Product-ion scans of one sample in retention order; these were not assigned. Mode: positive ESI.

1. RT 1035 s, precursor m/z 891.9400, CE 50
767.4478,1.00 | 654.3605,0.87 | 822.9387,0.39 | 660.3514,0.36 | 584.3318,0.35 | 727.3839,0.32 | 553.3078,0.27

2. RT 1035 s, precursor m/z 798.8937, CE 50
654.3585,1.00 | 767.4517,0.87 | 795.1015,0.63 | 425.2121,0.47 | 594.3240,0.43

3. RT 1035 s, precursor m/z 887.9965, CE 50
110.0711,1.00 | 129.1026,0.42 | 120.0806,0.42 | 139.0802,0.16

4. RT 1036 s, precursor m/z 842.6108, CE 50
767.4415,1.00 | 813.4122,0.72 | 816.9059,0.63 | 760.1654,0.63 | 553.3059,0.54 | 536.1262,0.52 | 530.2617,0.51

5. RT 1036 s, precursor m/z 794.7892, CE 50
110.0713,1.00 | 86.0966,0.57 | 153.1419,0.55 | 235.7968,0.53

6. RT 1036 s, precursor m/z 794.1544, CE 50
110.0714,1.00 | 84.0804,0.57 | 137.8398,0.42 | 215.8761,0.41 | 487.0056,0.38 | 166.0481,0.38 | 307.3721,0.38 | 129.0906,0.37

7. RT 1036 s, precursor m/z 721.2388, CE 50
654.3593,1.00

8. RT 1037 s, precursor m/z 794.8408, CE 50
110.0713,1.00 | 84.0806,0.81 | 89.8724,0.67 | 212.8068,0.67

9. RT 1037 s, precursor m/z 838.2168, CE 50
110.0713,1.00 | 129.1024,0.56 | 120.0807,0.45 | 488.6903,0.33 | 361.9399,0.30 | 205.7823,0.28 | 191.9669,0.27

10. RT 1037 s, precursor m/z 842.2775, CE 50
767.4389,1.00 | 654.3603,0.94 | 553.3094,0.62 | 768.4488,0.48 | 655.3602,0.46 | 466.2796,0.41 | 636.8566,0.37 | 449.2486,0.36

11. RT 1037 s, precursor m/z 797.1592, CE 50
654.3583,1.00 | 767.4429,0.79 | 553.3068,0.45 | 467.1883,0.41 | 637.3397,0.37 | 655.3651,0.36 | 749.4446,0.34 | 768.4445,0.34 | 772.4294,0.33 | 693.3873,0.32 | 538.2264,0.29 | 621.3471,0.24 | 791.4197,0.23 | 775.4297,0.22 | 772.9301,0.19 | 671.3649,0.19 | 773.4221,0.19 | 412.2178,0.18 | 656.3620,0.18 | 593.3337,0.18 | 750.4274,0.18 | 524.2528,0.17 | 791.6847,0.17 | 466.2711,0.16 | 636.8505,0.16 | 724.3745,0.16 | 693.8938,0.16 | 795.4090,0.15

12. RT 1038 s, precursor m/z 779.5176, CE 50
822.4679,1.00 | 1789.5326,1.00 | 1429.7849,0.96

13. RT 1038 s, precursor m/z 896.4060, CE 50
817.6525,1.00 | 715.4333,0.94

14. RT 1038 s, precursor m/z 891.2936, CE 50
767.4426,1.00 | 654.3576,0.95 | 768.4462,0.56 | 553.3106,0.51 | 866.5049,0.49 | 772.4160,0.44 | 655.3611,0.41 | 820.4860,0.40 | 637.3314,0.37 | 693.3723,0.32 | 750.4388,0.31 | 546.2623,0.31 | 749.4432,0.30 | 538.2255,0.30 | 467.1884,0.29 | 400.1615,0.28 | 582.2823,0.28 | 554.2911,0.26 | 524.2483,0.26 | 607.3637,0.25 | 497.2129,0.24 | 773.4152,0.24 | 412.2208,0.24 | 792.4078,0.24 | 775.4435,0.23 | 466.2778,0.23 | 850.4638,0.23

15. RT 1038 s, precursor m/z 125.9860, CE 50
84.5950,1.00 | 108.0444,0.86 | 101.6660,0.83 | 74.1477,0.82 | 62.9451,0.80 | 54.1550,0.75 | 93.4692,0.65

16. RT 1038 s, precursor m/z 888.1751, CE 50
4412.1919,1.00 | 3750.5100,0.88

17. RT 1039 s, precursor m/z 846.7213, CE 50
3352.3586,1.00 | 850.8776,0.86 | 1658.6506,0.77 | 1596.4041,0.75 | 1607.6410,0.73

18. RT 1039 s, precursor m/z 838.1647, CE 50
110.0715,1.00 | 129.1024,0.63 | 144.0626,0.40 | 390.8381,0.40 | 120.0812,0.38

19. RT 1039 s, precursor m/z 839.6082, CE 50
110.0712,1.00 | 120.0807,0.46 | 129.1025,0.46 | 136.0755,0.17

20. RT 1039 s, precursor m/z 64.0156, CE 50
51.6238,1.00 | 58.4808,0.79

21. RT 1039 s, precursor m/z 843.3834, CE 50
767.4501,1.00 | 654.3605,0.38 | 538.2352,0.36 | 655.3635,0.36 | 726.3948,0.34 | 607.3641,0.31 | 553.3090,0.31 | 494.2548,0.30 | 630.8502,0.28 | 552.7598,0.26

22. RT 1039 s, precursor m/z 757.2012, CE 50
654.3616,1.00 | 553.3124,0.78 | 538.2269,0.53 | 467.1865,0.46 | 449.2387,0.35

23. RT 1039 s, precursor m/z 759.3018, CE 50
749.4409,1.00 | 654.3571,0.96 | 433.6422,0.69 | 541.1544,0.67

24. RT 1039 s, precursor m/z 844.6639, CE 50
446.1398,1.00 | 654.3674,0.95

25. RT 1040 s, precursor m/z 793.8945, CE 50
110.0715,1.00 | 490.4671,0.86 | 97.8708,0.76 | 84.0813,0.69 | 178.7835,0.61

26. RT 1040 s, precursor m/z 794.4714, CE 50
228.4172,1.00 | 84.0805,0.88 | 91.7070,0.72 | 108.9916,0.70

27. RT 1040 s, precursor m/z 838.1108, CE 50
110.0712,1.00 | 120.0807,0.55 | 95.0218,0.40 | 738.6756,0.38

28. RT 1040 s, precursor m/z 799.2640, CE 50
654.3553,1.00 | 795.5310,0.86 | 767.4379,0.82 | 553.3107,0.48 | 484.1309,0.39

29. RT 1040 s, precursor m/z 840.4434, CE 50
767.4490,1.00 | 654.3583,0.69 | 772.4276,0.63 | 747.7689,0.36 | 553.2997,0.36 | 481.1287,0.35 | 750.4499,0.32

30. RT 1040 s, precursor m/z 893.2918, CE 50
893.2800,1.00 | 767.4386,0.66 | 654.3597,0.65 | 866.5005,0.45 | 772.4314,0.42 | 773.4308,0.38 | 840.9527,0.36

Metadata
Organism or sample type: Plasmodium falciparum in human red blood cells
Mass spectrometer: Thermo Orbitrap Exploris 240
Run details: time: 12 h; strain: PfD7-GFP; material: red blood cells; treatment: vehicle (DMSO); health: infected; chromatography: HILIC; Atlantis Premier BEH Z-HILIC (100 x 2.1mm, 1.7um)
Project: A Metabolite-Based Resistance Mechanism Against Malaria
